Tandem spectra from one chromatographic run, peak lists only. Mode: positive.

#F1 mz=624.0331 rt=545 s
622.0288; 100%
540.0049; 14%
477.9875; 6%
475.9913; 5%
558.0154; 5%
393.9690; 4%
455.9859; 3%
415.9703; 3%
624.0310; 3%
413.9731; 2%
331.9538; 2%
351.9585; 2%
541.0058; 2%

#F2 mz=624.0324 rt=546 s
622.0283; 100%
540.0050; 13%
477.9867; 5%
558.0164; 5%
393.9698; 4%
413.9752; 3%
475.9925; 3%
455.9852; 2%
624.0306; 2%

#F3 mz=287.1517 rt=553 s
180.0790; 100%
181.0829; 35%
220.8705; 15%
192.8727; 12%
238.8771; 12%
207.8720; 11%
231.8730; 10%
117.0803; 9%
215.8903; 9%
230.8581; 9%
245.8858; 8%
250.8858; 8%
171.8582; 7%
217.9156; 7%
190.8695; 7%
109.1055; 7%
108.1380; 7%
200.8955; 7%

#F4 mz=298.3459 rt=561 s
298.3428; 100%
189.8637; 27%
186.2244; 22%
115.9629; 21%
117.9586; 21%
158.1899; 21%
121.9568; 14%
210.8765; 13%
217.8835; 13%
215.8876; 12%
105.0657; 10%
192.8708; 10%
209.9149; 10%
228.8943; 10%
225.8839; 9%
93.9053; 9%
184.9836; 9%
195.1140; 9%

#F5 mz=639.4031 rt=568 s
639.4076; 100%
381.1270; 9%
600.1876; 9%
466.3131; 9%
391.6605; 9%
206.9931; 9%
566.8138; 8%
552.9151; 8%
408.1608; 7%
383.7112; 7%
238.9162; 7%
560.8616; 7%
119.9737; 7%
377.8346; 7%
290.9117; 6%
404.8423; 6%
576.6526; 6%
289.8819; 6%

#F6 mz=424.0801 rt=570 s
149.0213; 100%
221.9591; 68%
278.0228; 35%
239.9673; 27%
266.9557; 25%
222.9661; 21%
177.9666; 18%
105.0315; 15%
248.9464; 14%
150.0268; 14%
167.9902; 11%
237.0306; 11%
149.9741; 10%
270.9604; 10%
296.0385; 10%
219.9664; 9%
195.9769; 9%
140.9948; 9%

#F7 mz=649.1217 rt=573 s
372.0375; 100%
354.0265; 88%
279.9854; 67%
261.9755; 53%
373.0401; 20%
270.0159; 15%
465.0220; 13%
229.0147; 13%
298.0170; 11%
280.9878; 11%
209.9926; 11%
251.9824; 11%
280.0336; 10%
283.0187; 10%
358.0296; 10%
385.0374; 10%
433.7464; 10%
233.9907; 9%

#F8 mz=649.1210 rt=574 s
372.0358; 100%
354.0268; 47%
279.9870; 44%
373.0410; 19%
261.9777; 15%
233.9915; 14%
269.0123; 12%
275.0254; 11%
280.9984; 11%
358.0359; 9%
355.0300; 9%
183.9818; 8%
281.9945; 8%
197.9928; 8%
149.0194; 7%
114.8988; 7%
374.0520; 7%
298.0133; 7%

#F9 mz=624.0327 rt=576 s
622.0286; 100%
540.0047; 13%
477.9882; 6%
558.0159; 5%
475.9920; 4%
393.9695; 3%
455.9861; 3%
413.9741; 3%
624.0327; 3%
331.9523; 3%
415.9705; 2%
351.9586; 2%

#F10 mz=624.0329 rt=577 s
622.0291; 100%
540.0051; 12%
477.9878; 5%
558.0156; 5%
455.9868; 4%
475.9926; 4%
393.9675; 3%
624.0330; 3%
331.9522; 3%
415.9715; 2%

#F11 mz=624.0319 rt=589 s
622.0283; 100%
540.0046; 13%
477.9870; 5%
558.0142; 5%
393.9692; 3%
475.9931; 3%
455.9841; 3%
331.9517; 2%
624.0347; 2%
415.9707; 2%
413.9758; 2%

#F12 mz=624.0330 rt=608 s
622.0291; 100%
540.0048; 13%
477.9875; 5%
558.0133; 5%
455.9842; 4%
475.9914; 4%
393.9699; 4%
624.0327; 3%
331.9523; 3%
413.9757; 2%
541.0073; 2%

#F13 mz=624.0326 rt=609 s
622.0287; 100%
540.0040; 15%
477.9876; 6%
558.0172; 5%
475.9902; 4%
393.9682; 4%
624.0321; 4%
455.9859; 3%
413.9758; 3%
415.9713; 2%

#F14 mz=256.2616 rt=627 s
256.2581; 100%
115.9629; 45%
189.8619; 42%
207.8742; 32%
117.9563; 29%
202.8656; 20%
210.8833; 19%
215.8878; 19%
199.8603; 18%
217.8796; 18%
230.8705; 18%
66.0921; 15%
220.8750; 14%
192.8722; 13%
225.8849; 13%
109.1014; 12%
168.9179; 12%
118.0438; 12%

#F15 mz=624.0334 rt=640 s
622.0285; 100%
540.0052; 13%
558.0154; 5%
477.9879; 5%
393.9694; 4%
455.9842; 3%
413.9776; 3%
624.0331; 3%
331.9509; 2%
475.9931; 2%
415.9715; 2%
541.0056; 2%

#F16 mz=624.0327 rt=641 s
622.0292; 100%
540.0051; 12%
558.0144; 7%
477.9870; 6%
393.9686; 4%
475.9917; 4%
455.9857; 3%
413.9756; 3%
331.9523; 3%
624.0352; 3%
415.9716; 2%
541.0083; 2%
289.9420; 2%

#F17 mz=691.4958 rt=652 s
691.4958; 100%
216.0709; 17%
283.1158; 14%
463.3689; 13%
196.9369; 12%
142.8728; 12%
670.0208; 12%
199.0207; 12%
425.8013; 11%
465.7511; 11%
270.8787; 11%
490.0587; 11%
664.9262; 11%
329.0707; 10%
387.9909; 10%
492.7422; 10%
169.0967; 10%
431.8979; 10%

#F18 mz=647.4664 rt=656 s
647.4683; 100%
609.5795; 12%
112.9658; 11%
187.9859; 11%
469.0086; 11%
554.0657; 11%
615.4142; 10%
194.9363; 10%
500.2322; 10%
342.1710; 10%
458.8400; 10%
513.8663; 10%
579.9848; 10%
141.1577; 9%
465.2536; 9%
325.2415; 9%
123.1164; 9%
242.9304; 9%

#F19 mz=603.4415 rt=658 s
603.4446; 100%
339.9887; 12%
135.0309; 11%
419.3613; 9%
313.1686; 8%
468.6558; 8%
320.8399; 8%
519.5508; 8%
288.0877; 7%
446.2807; 7%
562.1055; 7%
327.2235; 7%
336.1693; 7%
196.9397; 7%
380.6996; 7%
536.2484; 7%
349.7081; 7%
88.9355; 7%

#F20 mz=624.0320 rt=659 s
622.0287; 100%
540.0062; 15%
477.9869; 7%
558.0148; 5%
475.9925; 4%
393.9684; 4%
455.9869; 4%
331.9511; 3%
624.0336; 3%
413.9751; 3%
415.9705; 3%
541.0037; 3%
351.9574; 2%

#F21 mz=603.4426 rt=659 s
603.4436; 100%
353.8130; 13%
372.8170; 10%
205.0844; 10%
480.6521; 10%
419.0196; 9%
374.1769; 9%
190.0384; 9%
364.8420; 9%
319.1936; 9%
211.0426; 8%
274.9608; 8%
506.6551; 8%
518.9123; 8%
369.7680; 8%
327.8244; 8%
415.7444; 8%
416.7886; 8%

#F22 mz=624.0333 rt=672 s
622.0286; 100%
540.0052; 14%
477.9887; 5%
558.0151; 5%
393.9690; 4%
475.9923; 4%
455.9847; 3%
624.0302; 3%
413.9763; 3%
415.9691; 3%
331.9543; 2%
289.9407; 2%

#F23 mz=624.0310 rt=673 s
622.0286; 100%
540.0043; 14%
477.9887; 5%
393.9683; 5%
558.0139; 4%
455.9860; 4%
475.9897; 4%
413.9744; 3%
624.0323; 3%
415.9711; 2%
331.9523; 2%

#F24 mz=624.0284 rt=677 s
622.0255; 100%
540.0014; 13%
477.9859; 5%
558.0142; 4%
393.9663; 4%
475.9890; 3%
624.0288; 3%
415.9686; 2%
331.9501; 2%
455.9824; 2%
351.9537; 2%

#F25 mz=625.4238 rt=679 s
622.0175; 100%
623.0209; 37%
539.9944; 13%
413.9681; 7%
477.9799; 6%
558.0049; 5%
393.9630; 5%
541.0018; 4%
475.9837; 4%
415.9623; 3%
310.1554; 3%
247.9279; 3%
331.9445; 3%
351.9528; 3%
478.9818; 3%
329.9472; 2%
455.9788; 2%
269.9295; 2%

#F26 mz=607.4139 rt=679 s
310.1524; 100%
311.1605; 77%
329.1692; 63%
184.0130; 61%
347.1794; 53%
129.9661; 45%
198.0302; 43%
169.9964; 43%
155.9836; 40%
159.9776; 39%
312.1662; 37%
127.9881; 36%
313.1630; 32%
331.1753; 32%
308.1320; 31%
308.1572; 29%
309.1367; 28%
142.0057; 27%

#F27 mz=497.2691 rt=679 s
497.2679; 100%
441.2057; 27%
282.9451; 18%
268.9382; 15%
413.0909; 13%
284.9447; 12%
254.9192; 12%
442.2063; 12%
238.9585; 11%
412.0714; 11%
274.9396; 11%
226.9222; 10%
336.9979; 10%
397.0680; 10%
256.9164; 10%
324.9985; 10%
131.9626; 9%
242.8997; 9%

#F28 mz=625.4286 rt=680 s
622.0215; 100%
623.0239; 41%
539.9977; 16%
558.0082; 6%
477.9824; 6%
541.0002; 6%
331.9479; 4%
393.9651; 4%
269.9323; 4%
475.9865; 3%
455.9819; 3%
289.9391; 3%
413.9718; 2%
415.9667; 2%
310.1525; 2%
329.9547; 2%
478.9824; 2%
351.9572; 2%

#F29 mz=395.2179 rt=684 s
170.9944; 100%
184.9836; 74%
158.9917; 70%
174.9903; 65%
189.0037; 49%
198.9995; 48%
331.1713; 44%
153.0180; 44%
141.9575; 43%
173.0085; 41%
181.0507; 39%
185.0104; 39%
172.9886; 34%
127.9867; 33%
176.9797; 33%
199.0243; 32%
313.1646; 32%
187.0048; 28%

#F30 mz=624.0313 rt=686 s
622.0291; 100%
540.0040; 13%
477.9866; 6%
558.0146; 4%
475.9924; 3%
624.0295; 3%
393.9689; 3%
455.9848; 3%
413.9757; 3%
331.9526; 2%
541.0076; 2%

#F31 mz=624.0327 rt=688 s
622.0289; 100%
540.0049; 16%
558.0152; 6%
477.9882; 6%
393.9685; 4%
475.9896; 4%
455.9860; 3%
624.0334; 3%
413.9760; 2%

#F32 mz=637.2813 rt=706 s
581.2210; 100%
337.0117; 61%
393.0697; 61%
525.1602; 56%
582.2233; 49%
637.2787; 41%
147.1096; 20%
526.1617; 15%
239.0361; 12%
338.0113; 11%
394.0735; 10%
295.0971; 9%
583.2308; 8%
189.1540; 8%
470.1036; 8%
469.0988; 8%
161.1234; 7%
351.1566; 7%

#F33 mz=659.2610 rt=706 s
659.2598; 100%
454.9694; 6%
273.0652; 6%
500.6541; 6%
61.0227; 6%
468.0793; 5%
509.6027; 5%
302.2074; 5%
417.9468; 5%
264.2650; 5%
533.2179; 5%
423.3283; 5%
584.2234; 5%
324.7065; 5%
519.2509; 5%
162.1303; 5%
301.9517; 5%
559.1808; 5%

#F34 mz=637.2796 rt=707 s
581.2191; 100%
525.1591; 47%
337.0091; 45%
393.0689; 39%
637.2781; 38%
582.2230; 35%
469.0970; 12%
526.1615; 12%
338.0107; 10%
147.1094; 10%
583.2242; 9%
394.0699; 7%
239.0424; 7%
295.0988; 7%
255.0847; 4%
163.0091; 4%
351.1568; 4%
230.9736; 4%

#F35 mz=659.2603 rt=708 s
659.2610; 100%
147.1088; 13%
224.1460; 13%
639.2886; 12%
201.0036; 12%
311.1253; 12%
377.1989; 11%
583.2281; 11%
187.1350; 10%
471.9446; 10%
456.1104; 10%
332.2393; 10%
325.1613; 10%
239.0672; 9%
329.7187; 9%
413.3104; 9%
599.5716; 9%
123.9890; 9%

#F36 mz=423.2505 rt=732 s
341.2003; 100%
173.0091; 94%
170.9937; 92%
189.0048; 91%
174.9881; 82%
184.9847; 70%
185.0082; 62%
158.9920; 54%
167.0346; 53%
198.9984; 51%
156.9762; 51%
359.2050; 50%
377.2160; 45%
160.9894; 43%
176.9834; 42%
181.0492; 41%
209.0795; 39%
172.9902; 39%

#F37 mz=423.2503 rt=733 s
170.9939; 100%
189.0033; 94%
174.9885; 89%
341.1965; 68%
184.9846; 67%
185.0100; 61%
173.0092; 54%
158.9937; 47%
116.9705; 45%
181.0516; 43%
199.0207; 39%
176.9848; 38%
199.0000; 38%
167.0341; 35%
203.0229; 35%
172.9860; 33%
157.0142; 31%
223.0966; 30%

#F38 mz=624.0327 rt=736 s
622.0286; 100%
540.0048; 14%
477.9873; 6%
558.0153; 4%
393.9698; 4%
475.9921; 3%
415.9714; 3%
413.9742; 3%
455.9872; 3%
624.0300; 3%
541.0095; 3%
351.9585; 2%
622.1154; 2%
331.9526; 2%

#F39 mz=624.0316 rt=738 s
622.0293; 100%
540.0040; 13%
477.9885; 6%
558.0140; 5%
393.9689; 4%
475.9917; 3%
624.0338; 3%
455.9874; 2%
415.9709; 2%
331.9529; 2%
413.9755; 2%
289.9414; 2%

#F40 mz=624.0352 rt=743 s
622.0287; 100%
540.0037; 13%
477.9874; 6%
558.0145; 5%
624.0330; 3%
393.9685; 3%
415.9715; 3%
475.9936; 3%
541.0057; 3%
455.9873; 3%
413.9748; 2%
331.9526; 2%
351.9576; 2%

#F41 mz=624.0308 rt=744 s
622.0288; 100%
540.0051; 14%
477.9879; 7%
558.0146; 6%
475.9903; 5%
393.9697; 4%
413.9755; 4%
541.0074; 4%
415.9707; 4%
455.9851; 3%
624.0333; 2%
331.9489; 2%
351.9590; 2%

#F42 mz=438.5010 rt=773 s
438.4987; 100%
141.9584; 15%
270.3088; 12%
172.0041; 12%
383.2595; 11%
274.9703; 11%
159.0007; 11%
177.0117; 11%
174.0042; 10%
393.3222; 10%
150.0216; 10%
198.9981; 9%
355.1898; 9%
184.0141; 9%
195.9616; 9%
112.9869; 9%
130.0035; 9%
149.0203; 9%

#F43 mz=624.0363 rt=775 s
622.0324; 100%
540.0082; 15%
477.9915; 7%
558.0188; 5%
393.9709; 4%
413.9759; 3%
475.9959; 3%
415.9726; 3%
351.9618; 3%
455.9887; 3%
331.9564; 3%
541.0121; 3%
624.0342; 2%

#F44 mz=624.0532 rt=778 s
622.0485; 100%
540.0222; 16%
478.0033; 5%
393.9830; 5%
558.0347; 4%
476.0074; 4%
456.0009; 3%
624.0514; 3%
415.9833; 3%
413.9922; 3%
331.9633; 2%

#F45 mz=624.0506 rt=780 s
622.0488; 100%
540.0221; 13%
478.0008; 6%
558.0317; 5%
476.0072; 4%
393.9815; 3%
415.9835; 3%
455.9981; 2%
541.0245; 2%
413.9833; 2%
624.0518; 2%
289.9500; 2%

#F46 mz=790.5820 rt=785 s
605.5658; 100%
606.5717; 42%
352.2938; 20%
267.2755; 16%
135.1228; 10%
284.8161; 10%
370.2762; 10%
426.6721; 10%
462.3097; 10%
607.5779; 10%
109.1026; 9%
448.7628; 9%
208.8886; 9%
123.1156; 9%
315.1919; 9%
406.3442; 9%
329.8169; 8%
332.9978; 8%

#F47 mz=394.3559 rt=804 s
394.3565; 100%
134.0995; 22%
322.2629; 7%
323.2672; 4%
135.1019; 3%
106.0665; 3%
167.0394; 2%
158.9949; 2%
174.9935; 2%
217.8872; 2%
191.0046; 2%
149.0565; 2%
324.2715; 2%
143.0056; 1%
161.0269; 1%
276.2166; 1%
392.3945; 1%
173.0017; 1%

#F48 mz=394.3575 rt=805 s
394.3574; 100%
134.0988; 19%
322.2605; 7%
323.2675; 5%
135.1022; 3%
324.2750; 1%

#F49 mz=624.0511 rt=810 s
622.0485; 100%
540.0215; 15%
478.0047; 6%
558.0311; 5%
393.9793; 5%
476.0068; 4%
413.9898; 4%
624.0507; 3%
415.9858; 3%
331.9610; 3%
541.0234; 2%

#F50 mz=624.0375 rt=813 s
622.0338; 100%
540.0087; 13%
477.9916; 5%
624.0370; 5%
558.0198; 5%
455.9873; 4%
393.9711; 4%
475.9948; 4%
331.9541; 3%
415.9746; 2%

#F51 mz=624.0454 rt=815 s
622.0433; 100%
540.0169; 17%
478.0003; 7%
558.0270; 5%
476.0023; 3%
393.9783; 3%
455.9956; 3%
413.9824; 3%
624.0499; 3%
541.0226; 2%
415.9801; 2%

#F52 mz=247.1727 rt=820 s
124.0892; 100%
148.0910; 56%
165.1194; 31%
106.9273; 11%
188.0872; 11%
97.0098; 9%
125.0943; 9%
135.0859; 9%
107.0640; 9%
245.1460; 9%
164.0911; 8%
203.0631; 8%
125.1201; 8%
149.0893; 8%
191.0898; 8%
188.9937; 8%
166.9838; 7%
226.1360; 7%

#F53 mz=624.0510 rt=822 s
622.0486; 100%
540.0204; 16%
478.0038; 6%
558.0341; 6%
476.0058; 4%
456.0002; 4%
393.9821; 3%
624.0547; 3%
413.9899; 3%
415.9841; 2%
331.9635; 2%
287.9566; 2%
351.9713; 2%

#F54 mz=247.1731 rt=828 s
124.0902; 100%
148.0891; 20%
125.0906; 15%
189.1145; 13%
107.0628; 10%
206.1632; 10%
162.9833; 10%
159.1110; 9%
165.1227; 9%
108.0694; 8%
180.1392; 8%
149.0424; 7%
121.1085; 7%
130.0693; 7%
149.0983; 7%
126.0941; 7%
188.1178; 7%
167.9979; 6%

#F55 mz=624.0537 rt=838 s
622.0503; 100%
540.0242; 12%
558.0368; 6%
478.0036; 6%
476.0079; 5%
415.9889; 4%
393.9833; 3%
413.9925; 3%
624.0565; 3%
331.9642; 2%
541.0240; 2%
456.0017; 2%

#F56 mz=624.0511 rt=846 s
622.0502; 100%
540.0240; 16%
478.0045; 6%
393.9814; 6%
558.0317; 5%
476.0035; 4%
622.1430; 3%
415.9851; 3%
413.9898; 3%
479.0085; 2%
352.9577; 2%
351.9676; 2%
353.9748; 2%
290.9379; 2%
455.9982; 2%
624.0552; 2%

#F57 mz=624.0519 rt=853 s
622.0491; 100%
540.0229; 15%
558.0334; 8%
478.0041; 7%
456.0036; 7%
476.0097; 5%
331.9617; 4%
413.9899; 4%
415.9860; 3%
393.9837; 3%
559.0360; 2%
351.9731; 2%
267.9531; 2%
541.0251; 2%

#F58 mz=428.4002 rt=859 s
428.3979; 100%
158.9678; 21%
197.0828; 8%
136.1254; 8%
152.1303; 8%
184.8933; 8%
274.7948; 7%
313.2720; 7%
315.1325; 7%
190.0280; 7%
271.9354; 7%
191.0323; 6%
405.1236; 6%
187.1099; 6%
223.0706; 6%
149.1586; 6%
327.2412; 6%
387.1699; 6%

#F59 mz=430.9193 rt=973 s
158.9654; 100%
226.9540; 44%
184.8907; 19%
90.9770; 18%
227.9578; 12%
158.9427; 7%
278.9052; 6%
115.8723; 5%
166.1117; 5%
352.1195; 5%
294.9425; 5%
429.3132; 5%
160.1002; 5%
185.1003; 5%
222.2485; 5%
271.0829; 4%
295.0987; 4%
296.1240; 4%

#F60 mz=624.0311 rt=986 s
622.0287; 100%
540.0047; 14%
558.0155; 7%
477.9881; 7%
475.9922; 4%
393.9700; 4%
455.9852; 4%
624.0331; 3%
331.9517; 2%
413.9751; 2%

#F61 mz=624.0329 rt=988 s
622.0289; 100%
540.0048; 15%
477.9859; 6%
558.0152; 5%
393.9691; 4%
475.9908; 3%
455.9861; 3%
624.0342; 3%
415.9703; 2%
331.9509; 2%

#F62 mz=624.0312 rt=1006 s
622.0283; 100%
540.0042; 11%
477.9870; 6%
558.0133; 4%
455.9832; 3%
475.9918; 3%
393.9679; 2%
413.9748; 2%

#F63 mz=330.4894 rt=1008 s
190.8722; 100%
200.8662; 62%
246.8599; 46%
172.8601; 46%
202.8687; 42%
208.8786; 41%
264.8676; 38%
227.8928; 30%
162.8759; 30%
218.8742; 29%
228.8689; 25%
226.8881; 24%
173.8634; 22%
191.8692; 21%
217.8771; 21%
221.8948; 20%
236.8755; 20%
198.9389; 19%

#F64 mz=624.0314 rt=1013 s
622.0283; 100%
540.0042; 12%
477.9870; 5%
558.0138; 4%
475.9913; 3%
393.9691; 3%
455.9845; 2%
624.0327; 2%
415.9702; 2%

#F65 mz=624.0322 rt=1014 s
622.0283; 100%
540.0044; 12%
477.9876; 5%
558.0143; 4%
475.9915; 3%
393.9684; 3%
455.9847; 2%
413.9739; 2%
624.0312; 2%

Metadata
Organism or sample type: Homo sapiens
Acquired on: maXis
Method: aqueous extract, maXis
Material: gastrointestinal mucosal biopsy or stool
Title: Human dataset
